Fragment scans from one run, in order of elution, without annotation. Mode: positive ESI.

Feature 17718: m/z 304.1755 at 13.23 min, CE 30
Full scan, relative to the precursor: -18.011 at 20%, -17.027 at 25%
54.3964:100 189.5594:97 53.4187:96 58.5860:94 141.5170:93 98.1083:92 88.1322:90 122.9951:88

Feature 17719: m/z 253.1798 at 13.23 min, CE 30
174.3374:100 65.0783:98 83.8585:94 145.7564:94 60.5461:93 86.4107:88 58.3301:84

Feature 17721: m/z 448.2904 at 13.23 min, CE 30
387.0236:100 116.9157:88 100.5724:88 238.7015:86 436.4626:83 159.4799:81 61.6049:79

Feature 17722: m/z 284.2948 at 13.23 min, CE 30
284.2959:100 126.3750:35 256.6017:34 66.0199:33 68.4298:29 101.7840:28 267.6316:28 106.7185:28 51.6635:27

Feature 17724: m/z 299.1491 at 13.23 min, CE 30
110.9202:100 117.7662:85 57.0390:78

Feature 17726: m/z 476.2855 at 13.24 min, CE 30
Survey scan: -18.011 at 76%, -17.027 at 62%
88.8803:100 322.9816:99 375.9944:97 317.3804:96 305.7172:96 189.1938:96 107.9833:95 59.0746:94 325.8726:93 281.1241:91 105.9761:91 209.8279:91 252.9022:90 83.1074:90 202.9059:90 311.3579:89 241.1258:89 133.9415:87 116.1277:86 52.9397:86 196.7960:86 408.7776:85

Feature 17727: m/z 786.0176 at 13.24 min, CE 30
184.0733:100 86.0963:2 124.9995:1

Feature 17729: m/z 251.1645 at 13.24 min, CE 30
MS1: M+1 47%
53.6216:100 161.9451:87 86.6929:85 53.4577:82 89.3241:81 207.2094:80 58.3286:75

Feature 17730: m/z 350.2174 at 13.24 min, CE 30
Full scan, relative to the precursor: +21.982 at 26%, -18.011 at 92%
245.4334:100 50.4880:90 164.5319:85 66.9796:70 121.1332:70

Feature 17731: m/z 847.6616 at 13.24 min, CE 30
184.0733:100 146.9822:47 664.5323:30 186.0775:21 284.7636:16

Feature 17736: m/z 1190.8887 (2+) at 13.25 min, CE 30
184.0731:100 808.5801:33 625.5183:21 749.5097:21 504.3461:18 809.5853:17 786.6030:10 603.5349:8 1049.7523:8 626.5245:8 505.3532:6 532.9471:6 314.9431:5 1007.5055:5 326.0861:5 750.5229:5 227.6407:5

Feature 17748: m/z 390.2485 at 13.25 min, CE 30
149.0236:100 166.4253:23 57.1961:19 70.3618:18 376.9569:18 57.0701:18 53.8733:18 189.6245:18 248.3905:15

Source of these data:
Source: Caenorhabditis elegans
MS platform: Thermo Orbitrap ID-X Tribrid
Method: positive mode lipidomics, C18
Time: day 1 adult
Material: whole worms (day 1 adults)
Genotype: wild type
Medium: NGM plates with OP50, 51 mM NaCl
This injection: sample source: C.Elegans tissue
Project: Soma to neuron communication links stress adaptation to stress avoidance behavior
